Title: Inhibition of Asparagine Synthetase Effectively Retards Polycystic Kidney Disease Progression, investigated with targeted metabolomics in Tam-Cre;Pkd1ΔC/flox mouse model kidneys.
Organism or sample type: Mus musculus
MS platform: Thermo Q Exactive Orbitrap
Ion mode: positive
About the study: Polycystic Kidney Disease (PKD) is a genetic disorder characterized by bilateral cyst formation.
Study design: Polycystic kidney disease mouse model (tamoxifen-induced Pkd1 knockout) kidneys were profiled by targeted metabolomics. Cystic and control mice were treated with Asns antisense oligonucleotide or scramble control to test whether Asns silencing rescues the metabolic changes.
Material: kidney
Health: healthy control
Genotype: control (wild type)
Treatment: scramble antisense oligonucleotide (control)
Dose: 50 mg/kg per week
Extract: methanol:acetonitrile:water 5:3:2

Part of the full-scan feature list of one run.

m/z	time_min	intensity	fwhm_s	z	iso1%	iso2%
165.076	1.86	3.6e5	1	-	-	-
233.092	1.86	2.0e5	1	-	-	-
114.964	1.86	1.4e5	10	-	-	-
330.101	1.86	9.0e4	1	-	-	-
112.967	1.86	8.1e4	12	-	-	-
331.205	1.86	1.1e6	1	1	19	-
332.243	1.86	5.7e5	1	-	-	-
131.534	1.86	5.2e5	3	-	-	-
197.551	1.86	2.5e5	1	-	-	-
135.081	1.86	2.1e5	1	-	-	-
315.144	1.86	1.5e5	1	-	-	-
107.020	1.86	1.5e5	17	-	-	-
260.022	1.86	1.5e5	1	-	-	-
166.106	1.86	1.3e5	1	-	-	-
184.133	1.86	1.2e5	1	-	-	-
102.092	1.86	1.1e5	6	-	-	-
153.091	1.86	8.1e4	13	-	-	-
113.030	1.86	7.2e4	8	-	-	-
211.144	1.86	7.1e4	2	-	-	-
131.974	1.87	9.0e5	21	-	-	-
90.009	1.87	8.1e5	14	-	-	-
315.137	1.87	4.7e5	2	2	25	-
394.058	1.87	1.8e5	1	-	-	-
172.133	1.87	1.3e5	2	-	-	-
98.016	1.87	8.0e4	4	-	-	-
248.168	1.87	1.1e6	1	1	11	-
425.215	1.87	6.9e5	63	1	27	-
221.686	1.87	2.6e5	1	-	-	-
231.141	1.87	2.6e5	1	-	-	-
290.142	1.87	2.2e5	1	-	-	-
486.227	1.87	1.7e5	1	-	-	-
209.154	1.87	1.6e5	2	-	-	-
238.143	1.87	1.0e5	2	-	-	-
300.217	1.87	8.8e4	1	-	-	-
344.215	1.87	8.0e4	73	-	-	-
223.181	1.87	6.9e4	2	-	-	-
174.112	1.88	2.0e6	1	1	9	-
172.956	1.88	5.5e5	21	-	-	-
68.993	1.88	4.6e5	5	-	-	-
110.519	1.88	3.9e5	9	-	-	-
230.139	1.88	3.4e5	1	-	-	-
111.969	1.88	2.8e5	15	-	-	-
200.143	1.88	2.5e5	1	-	-	-
177.559	1.88	2.2e5	1	-	-	-
286.635	1.88	1.5e5	3	2	28	-
282.910	1.88	1.4e5	62	-	-	-
155.546	1.88	1.3e5	1	-	-	-
212.012	1.88	1.2e5	2	-	-	-
242.139	1.88	9.3e4	2	-	-	-
395.167	1.88	8.4e4	1	-	-	-
202.053	1.88	8.1e4	1	-	-	-
359.170	1.88	6.8e4	1	-	-	-
131.035	1.88	6.6e4	5	-	-	-
287.633	1.88	2.0e6	3	2	25	-
118.528	1.88	1.1e6	16	-	-	-
273.167	1.88	7.6e5	1	1	11	-
251.185	1.88	5.9e5	2	-	-	-
200.128	1.88	4.3e5	1	-	-	-
152.995	1.88	3.4e5	12	-	-	-
195.993	1.88	2.8e5	17	-	-	-
219.142	1.88	2.1e5	1	-	-	-
269.058	1.88	1.8e5	1	-	-	-
223.169	1.88	1.3e5	3	-	-	-
168.554	1.88	1.2e5	1	-	-	-
157.046	1.88	1.2e5	1	-	-	-
318.064	1.88	1.1e5	1	-	-	-
295.212	1.88	1.1e5	1	-	-	-
317.194	1.88	1.0e5	1	-	-	-
596.356	1.88	8.1e4	5	-	-	-
441.189	1.88	7.7e4	6	-	-	-
139.041	1.88	7.4e4	8	-	-	-
255.159	1.88	6.7e4	3	-	-	-
97.515	1.89	1.4e6	42	-	-	-
373.274	1.89	4.9e5	1	1	35	-
333.650	1.89	4.7e5	1	2	29	-
414.337	1.89	4.3e5	1	-	-	-
542.322	1.89	2.9e5	2	1	33	-
288.633	1.89	2.7e5	2	-	-	-
391.284	1.89	2.3e5	1	-	-	-
571.348	1.89	1.9e5	1	-	-	-
355.263	1.89	1.8e5	1	-	-	-
328.915	1.89	1.3e5	6	-	-	-
81.070	1.89	1.2e5	2	-	-	-
337.595	1.89	9.8e4	2	-	-	-
255.207	1.89	9.6e4	1	-	-	-
117.530	1.89	9.2e4	8	-	-	-
155.987	1.89	7.6e4	2	-	-	-
181.122	1.89	7.1e4	13	-	-	-
181.086	1.89	7.0e4	4	-	-	-
99.512	1.89	2.2e6	6	-	-	-
99.014	1.89	1.4e6	5	-	-	-
188.201	1.89	1.0e6	1	-	-	-
284.058	1.89	9.0e5	1	-	-	-
137.133	1.89	8.6e5	2	1	9	-
88.509	1.89	7.6e5	17	-	-	-
208.097	1.89	1.1e5	1	-	-	-
108.015	1.89	1.1e5	8	-	-	-
262.147	1.89	1.0e5	1	-	-	-
119.523	1.89	9.7e4	11	-	-	-
163.046	1.89	7.8e4	1	-	-	-
206.081	1.89	7.9e5	1	1	11	-
131.049	1.89	3.8e5	1	-	-	-
243.088	1.89	2.8e5	1	-	-	-
488.243	1.89	2.1e5	1	-	-	-
258.116	1.89	2.0e5	1	-	-	-
441.246	1.89	1.9e5	3	1	31	-
289.631	1.89	1.1e5	2	-	-	-
116.524	1.89	1.1e5	13	-	-	-
286.058	1.89	9.7e4	1	-	-	-
171.102	1.89	7.8e4	3	-	-	-
293.136	1.89	7.1e4	2	-	-	-
209.117	1.89	7.0e4	4	-	-	-
334.274	1.89	7.0e4	4	-	-	-
201.112	1.89	6.9e4	3	-	-	-
193.122	1.89	6.7e4	3	-	-	-
109.023	1.90	1.9e6	11	-	-	-
218.121	1.90	1.6e6	2	1	11	-
202.217	1.90	5.1e5	1	-	-	-
316.145	1.90	3.8e5	1	2	25	-
198.149	1.90	3.0e5	2	-	-	-
222.693	1.90	2.9e5	2	-	-	-
183.988	1.90	2.8e5	11	-	-	-
216.159	1.90	2.4e5	1	-	-	-
358.259	1.90	2.3e5	1	-	-	-
97.065	1.90	1.7e5	2	-	-	-
186.112	1.90	1.3e5	2	-	-	-
302.233	1.90	1.2e5	1	-	-	-
171.530	1.90	1.1e5	1	-	-	-
237.149	1.90	1.1e5	3	-	-	-
269.136	1.90	9.3e4	1	-	-	-
213.148	1.90	8.2e4	6	-	-	-
224.012	1.90	7.9e4	4	-	-	-
334.186	1.90	7.8e4	2	-	-	-
257.157	1.90	7.1e4	1	-	-	-
98.016	1.90	7.1e4	2	-	-	-
274.184	1.90	1.6e6	1	1	17	-
110.521	1.90	7.6e5	11	-	-	-
262.238	1.90	5.0e5	1	-	-	-
546.355	1.90	3.2e5	3	1	28	-
117.960	1.90	2.5e5	15	-	-	-
90.007	1.90	2.5e5	9	-	-	-
314.233	1.90	2.4e5	2	-	-	-
339.141	1.90	1.2e5	2	-	-	-
254.047	1.90	1.1e5	3	-	-	-
300.641	1.90	9.7e4	2	-	-	-
201.991	1.90	9.3e4	11	-	-	-
291.195	1.90	8.4e4	2	-	-	-
174.957	1.90	6.9e4	5	-	-	-
482.324	1.91	2.6e5	2	1	32	-
261.127	1.91	1.9e5	2	-	-	-
316.158	1.91	1.1e5	4	-	-	-
141.091	1.91	9.1e4	11	-	-	-
227.164	1.91	8.9e4	7	-	-	-
273.097	1.91	8.6e4	19	-	-	-
125.096	1.91	7.9e4	6	-	-	-
113.071	1.91	7.0e4	6	-	-	-
185.117	1.91	6.9e4	1	-	-	-
272.149	1.91	6.9e4	3	-	-	-
114.073	1.91	5.9e5	7	-	-	-
115.964	1.91	5.7e5	15	-	-	-
345.227	1.91	2.9e5	1	-	-	-
238.090	1.91	2.5e5	1	-	-	-
244.227	1.91	2.2e5	1	-	-	-
260.222	1.91	1.5e5	2	-	-	-
199.169	1.91	1.3e5	4	-	-	-
269.138	1.91	1.0e5	20	-	-	-
141.995	1.91	8.3e4	16	-	-	-
309.206	1.91	8.3e4	5	-	-	-
91.009	1.91	8.0e4	4	-	-	-
153.993	1.91	7.1e4	8	-	-	-
165.091	1.91	6.9e4	1	-	-	-
310.162	1.92	5.7e5	5	2	33	-
322.165	1.92	2.6e5	1	-	-	-
229.141	1.92	1.4e5	2	-	-	-
172.006	1.92	1.3e5	11	-	-	-
568.217	1.92	8.7e4	1	-	-	-
289.157	1.92	2.6e5	3	2	35	-
415.171	1.92	2.1e5	8	-	-	-
188.128	1.92	1.6e5	1	-	-	-
200.996	1.92	1.4e5	12	-	-	-
330.675	1.92	1.2e5	4	-	-	-
636.387	1.92	1.1e5	5	-	-	-
138.995	1.92	9.7e4	12	-	-	-
400.252	1.92	9.2e4	1	-	-	-
221.154	1.92	8.0e4	3	-	-	-
298.147	1.92	7.3e4	2	-	-	-
197.117	1.92	6.7e4	14	-	-	-
182.962	1.92	6.6e4	3	-	-	-
360.274	1.93	7.3e5	1	1	22	-
335.153	1.93	3.8e5	2	2	34	-
315.264	1.93	2.9e5	1	-	-	-
298.073	1.93	2.1e5	1	-	-	-
167.999	1.93	1.7e5	11	-	-	-
526.258	1.93	1.6e5	1	-	-	-
245.095	1.93	1.1e5	1	-	-	-
436.766	1.93	1.0e5	9	2	82	-
119.029	1.93	9.5e4	5	-	-	-
239.164	1.93	8.8e4	9	-	-	-
188.979	1.93	8.4e4	9	-	-	-
225.149	1.93	7.1e4	11	-	-	-
80.037	1.93	6.9e4	2	-	-	-
276.199	1.93	6.7e5	1	1	17	-
384.274	1.93	5.0e5	2	1	21	-
109.522	1.93	4.2e5	10	-	-	-
309.227	1.93	4.0e5	2	-	-	-
331.209	1.93	3.4e5	1	-	-	-
260.131	1.93	2.2e5	2	-	-	-
89.008	1.93	2.1e5	4	-	-	-
117.028	1.93	1.7e5	5	-	-	-
129.543	1.93	1.3e5	2	-	-	-
89.060	1.93	1.3e5	2	-	-	-
492.816	1.93	1.2e5	2	-	-	-
181.988	1.93	7.8e4	10	-	-	-
316.248	1.93	2.2e6	1	1	20	-
163.133	1.93	1.9e6	2	1	7	-
185.115	1.93	1.8e6	2	1	9	-
359.327	1.93	1.4e6	1	1	19	-
184.986	1.93	1.1e6	11	1	7	-
111.522	1.93	1.0e6	11	-	-	-
494.812	1.93	5.0e5	2	1	19	-
132.531	1.93	4.5e5	9	-	-	-
300.199	1.93	3.9e5	1	-	-	-
107.070	1.93	3.6e5	2	-	-	-
244.154	1.93	1.6e5	2	-	-	-
150.056	1.93	1.5e5	2	-	-	-
140.996	1.93	1.4e5	11	-	-	-
263.058	1.93	1.4e5	2	-	-	-
512.822	1.93	1.3e5	2	-	-	-
132.035	1.93	1.3e5	8	-	-	-
451.308	1.93	1.0e5	1	-	-	-
311.162	1.93	9.9e4	4	-	-	-
313.237	1.93	8.1e4	2	-	-	-
184.485	1.93	7.8e4	8	-	-	-
299.633	1.93	7.4e4	2	-	-	-
482.361	1.94	1.2e6	4	1	27	-
127.112	1.94	1.2e6	2	1	8	-
111.519	1.94	6.5e5	13	-	-	-
139.988	1.94	6.4e5	10	-	-	-
212.164	1.94	5.1e5	1	-	-	-
407.756	1.94	5.1e5	10	-	-	-
145.122	1.94	4.9e5	2	-	-	-
112.520	1.94	4.3e5	6	-	-	-
230.175	1.94	4.1e5	1	-	-	-
158.986	1.94	3.2e5	11	-	-	-
98.014	1.94	3.0e5	11	-	-	-
155.994	1.94	2.7e5	12	-	-	-
409.743	1.94	2.1e5	8	-	-	-
202.016	1.94	2.0e5	2	-	-	-
303.884	1.94	1.8e5	2	-	-	-
303.058	1.94	1.5e5	10	-	-	-
178.991	1.94	1.1e5	16	-	-	-
196.017	1.94	1.0e5	8	-	-	-
288.180	1.94	8.9e4	4	-	-	-
133.975	1.94	8.3e4	12	-	-	-
365.316	1.94	8.0e4	1	-	-	-
184.002	1.94	7.9e4	12	-	-	-
257.137	1.94	7.7e4	2	-	-	-
161.970	1.94	7.5e4	5	-	-	-
215.128	1.94	7.4e4	4	-	-	-
226.217	1.94	7.2e4	3	-	-	-
235.701	1.94	7.0e4	1	-	-	-
535.838	1.94	6.7e4	1	-	-	-
99.512	1.94	2.3e6	4	-	-	-
90.507	1.94	9.1e5	11	-	-	-
260.177	1.94	2.7e5	1	-	-	-
207.159	1.94	2.1e5	3	-	-	-
367.209	1.94	1.9e5	2	-	-	-
114.017	1.94	1.8e5	6	-	-	-
209.013	1.94	1.3e5	11	-	-	-
119.528	1.94	1.2e5	14	-	-	-
443.756	1.94	1.1e5	10	-	-	-
429.187	1.94	1.0e5	10	-	-	-
264.126	1.94	9.3e4	1	-	-	-
419.749	1.94	8.9e4	5	-	-	-
416.264	1.94	8.6e4	9	-	-	-
226.012	1.94	7.9e4	6	-	-	-
131.534	1.95	1.1e6	8	-	-	-
318.279	1.95	6.2e5	4	1	26	-
406.748	1.95	6.0e5	10	2	48	-
400.266	1.95	5.8e5	9	2	54	-
423.758	1.95	5.2e5	9	-	-	-
91.505	1.95	3.5e5	12	-	-	-
327.217	1.95	2.7e5	2	-	-	-
241.180	1.95	1.4e5	1	-	-	-
120.026	1.95	1.2e5	6	-	-	-
379.250	1.95	1.2e5	11	-	-	-
165.991	1.95	1.1e5	8	-	-	-
650.403	1.95	1.1e5	4	-	-	-
421.771	1.95	9.3e4	1	2	62	-
504.344	1.95	8.4e4	7	-	-	-
251.162	1.95	7.4e4	3	-	-	-
266.139	1.95	6.9e4	1	-	-	-
186.981	1.95	4.4e5	9	-	-	-
207.018	1.95	3.1e5	10	-	-	-
141.983	1.95	2.3e5	11	-	-	-
205.017	1.95	2.1e5	11	-	-	-
220.100	1.95	1.5e5	1	-	-	-
143.107	1.95	1.2e5	3	-	-	-
143.959	1.95	9.5e4	14	-	-	-
418.748	1.96	8.8e5	8	2	49	-
113.017	1.96	6.4e5	10	-	-	-
242.121	1.96	6.3e5	2	1	14	-
431.756	1.96	3.1e5	9	-	-	-
119.014	1.96	2.7e5	13	-	-	-
109.524	1.96	2.0e5	10	-	-	-
268.063	1.96	1.9e5	2	-	-	-
415.202	1.96	1.1e5	1	-	-	-
445.265	1.96	9.5e4	6	-	-	-
120.526	1.96	7.1e4	6	-	-	-
415.261	1.96	6.1e5	8	2	54	-
183.078	1.96	6.1e5	2	-	-	-
386.290	1.96	5.9e5	2	1	24	-
342.264	1.96	5.7e5	1	1	24	-
420.764	1.96	3.4e5	9	2	55	-
408.257	1.96	3.0e5	8	-	-	-
369.351	1.96	1.5e5	11	-	-	-
401.761	1.96	1.4e5	4	-	-	-
528.274	1.96	1.4e5	2	-	-	-
570.355	1.96	1.3e5	2	-	-	-
366.264	1.96	8.9e4	1	-	-	-
412.741	1.96	8.2e4	7	-	-	-
377.228	1.96	6.9e4	6	-	-	-
271.274	1.97	2.6e5	1	-	-	-
401.266	1.97	1.7e5	7	-	-	-
227.128	1.97	8.7e4	4	-	-	-
241.143	1.97	8.4e4	3	-	-	-
417.750	1.97	8.1e4	5	-	-	-
405.750	1.97	6.6e4	2	-	-	-
230.248	1.97	2.0e6	1	1	14	-
290.269	1.97	1.5e6	1	1	18	-
399.764	1.97	1.3e6	9	-	-	-
130.533	1.97	7.8e5	12	-	-	-
430.748	1.97	7.7e5	10	2	55	-
302.215	1.97	7.4e5	1	1	21	-
240.232	1.97	4.1e5	1	-	-	-
216.196	1.97	3.7e5	1	-	-	-
482.324	1.97	3.4e5	3	1	26	-
211.169	1.97	3.0e5	3	-	-	-
316.285	1.97	2.4e5	1	-	-	-
502.293	1.97	2.0e5	7	-	-	-
415.232	1.97	1.4e5	2	-	-	-
318.300	1.97	1.4e5	1	-	-	-
326.178	1.97	1.3e5	2	-	-	-
273.185	1.97	9.8e4	1	-	-	-
393.740	1.97	9.1e4	6	-	-	-
508.340	1.97	8.7e4	3	-	-	-
435.758	1.97	7.1e4	6	-	-	-
285.290	1.98	4.1e5	1	1	14	-
200.128	1.98	2.4e5	2	-	-	-
200.164	1.98	2.1e5	2	-	-	-
419.756	1.98	1.8e5	10	2	82	-
129.128	1.98	1.0e5	2	-	-	-
99.512	1.98	1.7e6	2	-	-	-
186.222	1.98	9.3e5	1	-	-	-
412.306	1.98	4.5e5	1	-	-	-
411.740	1.98	3.4e5	8	-	-	-
384.296	1.98	2.1e5	2	-	-	-
367.269	1.98	1.7e5	1	-	-	-
207.124	1.98	1.5e5	2	-	-	-
410.244	1.98	8.4e4	4	-	-	-
198.185	1.98	8.3e4	1	-	-	-
197.154	1.98	7.3e4	12	-	-	-
246.170	1.98	9.2e5	1	1	12	-
427.267	1.98	6.4e5	2	1	28	-
405.285	1.98	6.1e5	2	1	19	-
272.258	1.98	5.1e5	1	-	-	-
266.173	1.98	3.4e5	2	-	-	-
171.149	1.98	2.9e5	85	-	-	-
424.260	1.98	2.7e5	9	2	37	-
478.329	1.98	2.1e5	7	-	-	-
389.251	1.98	1.7e5	2	-	-	-
411.758	1.98	1.5e5	8	-	-	-
250.619	1.98	1.2e5	2	-	-	-
328.231	1.98	1.2e5	1	-	-	-
228.159	1.98	1.2e5	1	-	-	-
152.017	1.98	1.1e5	2	-	-	-
398.766	1.98	8.3e4	6	-	-	-
288.253	1.99	1.9e6	2	1	19	-
368.279	1.99	1.1e6	1	1	23	-
387.274	1.99	6.3e5	2	1	21	-
151.112	1.99	2.9e5	2	-	-	-
422.311	1.99	2.1e5	2	1	40	-
566.290	1.99	1.3e5	1	-	-	-
334.214	1.99	1.3e5	1	-	-	-
408.758	1.99	9.4e4	5	-	-	-
133.530	1.99	8.5e4	7	-	-	-
388.306	1.99	1.8e6	1	1	23	-
296.146	1.99	1.2e6	2	2	23	-
518.322	1.99	5.0e5	2	1	27	-
202.144	1.99	2.6e5	1	-	-	-
232.100	1.99	2.1e5	2	-	-	-
444.764	1.99	1.7e5	9	-	-	-
516.299	1.99	1.6e5	3	-	-	-
184.073	1.99	1.6e5	5	-	-	-
135.081	1.99	1.2e5	2	-	-	-
337.168	1.99	1.2e5	1	-	-	-
141.091	1.99	9.1e4	5	-	-	-
136.062	1.99	6.8e4	2	-	-	-
546.355	2.00	8.7e5	2	1	33	-
316.660	2.00	2.1e5	2	-	-	-
